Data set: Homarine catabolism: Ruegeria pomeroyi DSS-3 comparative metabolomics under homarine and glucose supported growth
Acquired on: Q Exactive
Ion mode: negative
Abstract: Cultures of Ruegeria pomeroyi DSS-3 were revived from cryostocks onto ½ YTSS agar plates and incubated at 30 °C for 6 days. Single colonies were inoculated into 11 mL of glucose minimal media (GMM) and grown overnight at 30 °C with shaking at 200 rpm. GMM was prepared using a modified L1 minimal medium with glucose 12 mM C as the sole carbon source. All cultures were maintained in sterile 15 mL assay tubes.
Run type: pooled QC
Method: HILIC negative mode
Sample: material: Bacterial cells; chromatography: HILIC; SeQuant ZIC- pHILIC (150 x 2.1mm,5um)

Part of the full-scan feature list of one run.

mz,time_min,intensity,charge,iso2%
117.0187,8.02,6.1e4,-,-
96.0078,8.02,6.1e4,-,-
61.0164,8.02,2.0e5,-,-
61.1154,8.03,6.1e4,-,-
61.0006,8.04,1.1e5,-,-
61.0168,8.05,2.7e5,-,-
98.9478,8.07,2.6e5,-,-
61.0166,8.08,1.7e5,-,-
61.0173,8.09,1.2e5,-,-
102.0548,8.09,8.6e4,-,-
331.8609,8.09,5.5e4,-,-
61.0167,8.10,1.9e5,-,-
333.8588,8.10,6.0e4,-,-
98.9478,8.13,2.6e5,-,-
330.8613,8.13,3.5e5,-,-
100.9843,8.13,7.6e4,-,-
61.0008,8.14,1.2e5,-,-
121.0508,8.15,2.6e5,-,-
82.0398,8.15,2.6e5,-,-
145.0510,8.15,1.8e5,-,-
66.0085,8.15,1.8e5,-,-
61.0168,8.15,1.5e5,-,-
148.0506,8.15,1.0e5,-,-
131.0352,8.15,9.1e4,-,-
159.0667,8.15,8.2e4,-,-
122.0348,8.15,7.1e4,-,-
133.0509,8.15,2.0e5,-,-
118.0399,8.15,1.2e5,-,-
157.0510,8.15,1.1e5,-,-
171.0667,8.15,1.0e5,-,-
147.0666,8.15,9.0e4,-,-
175.0617,8.15,7.5e4,-,-
135.0665,8.15,5.6e4,-,-
194.9392,8.18,9.1e4,-,-
408.8386,8.20,7.6e4,-,-
98.9477,8.20,2.4e5,-,-
410.8364,8.20,8.3e4,-,-
174.9538,8.20,6.5e4,-,-
93.0333,8.20,5.7e4,-,-
61.0167,8.21,2.5e5,-,-
109.0395,8.22,3.5e5,1,-
91.0289,8.22,2.4e5,-,-
65.0132,8.22,2.0e5,-,-
92.0241,8.22,1.9e5,-,-
66.0085,8.22,1.0e5,-,-
108.0191,8.22,5.7e4,-,-
173.9566,8.22,8.9e4,-,-
154.9464,8.23,3.1e5,-,-
98.9477,8.23,2.6e5,-,-
235.9531,8.23,1.0e5,-,-
313.9309,8.23,5.7e4,-,-
272.8831,8.23,1.8e5,-,-
140.9850,8.23,5.6e4,-,-
118.9257,8.24,7.5e4,-,-
257.7333,8.24,7.4e4,-,-
310.9020,8.24,6.2e4,-,-
259.7312,8.28,6.2e4,-,-
98.9478,8.28,2.6e5,-,-
123.9009,8.28,5.9e4,-,-
131.0352,8.29,5.7e4,-,-
213.7833,8.31,7.0e4,-,-
215.7808,8.32,6.1e4,-,-
61.0165,8.33,1.1e5,-,-
61.0172,8.34,1.1e5,-,-
192.9107,8.36,9.7e4,-,-
117.9275,8.36,2.2e5,-,-
102.0548,8.36,8.5e4,-,-
61.0006,8.37,9.8e4,-,-
98.9478,8.39,2.3e5,-,-
195.9052,8.42,2.6e5,-,-
196.9027,8.42,7.9e4,-,-
98.0235,8.42,7.8e4,-,-
214.0811,8.42,6.5e4,-,-
109.0395,8.43,2.3e5,-,-
61.0008,8.43,8.7e4,-,-
61.0166,8.44,1.4e5,-,-
132.8667,8.47,1.2e5,-,-
61.0166,8.48,1.6e5,-,-
91.0289,8.48,1.9e5,-,-
171.8306,8.49,1.6e5,-,-
61.0171,8.49,1.3e5,-,-
133.0508,8.49,1.0e5,-,-
130.0400,8.49,8.3e4,-,-
109.0395,8.49,3.2e5,-,-
121.0507,8.49,3.1e5,-,-
132.0556,8.49,2.9e5,1,-
199.8044,8.49,2.5e5,-,-
82.0398,8.49,2.2e5,-,-
145.0510,8.49,1.8e5,-,-
66.0085,8.49,1.6e5,-,-
163.0616,8.49,1.4e5,-,-
148.0505,8.49,1.2e5,-,-
120.0555,8.49,1.1e5,-,-
85.9983,8.49,1.0e5,-,-
122.0348,8.49,1.0e5,-,-
136.0505,8.49,1.0e5,-,-
131.0352,8.49,9.6e4,-,-
118.0398,8.49,9.4e4,-,-
108.0191,8.49,8.3e4,-,-
171.0668,8.49,8.2e4,-,-
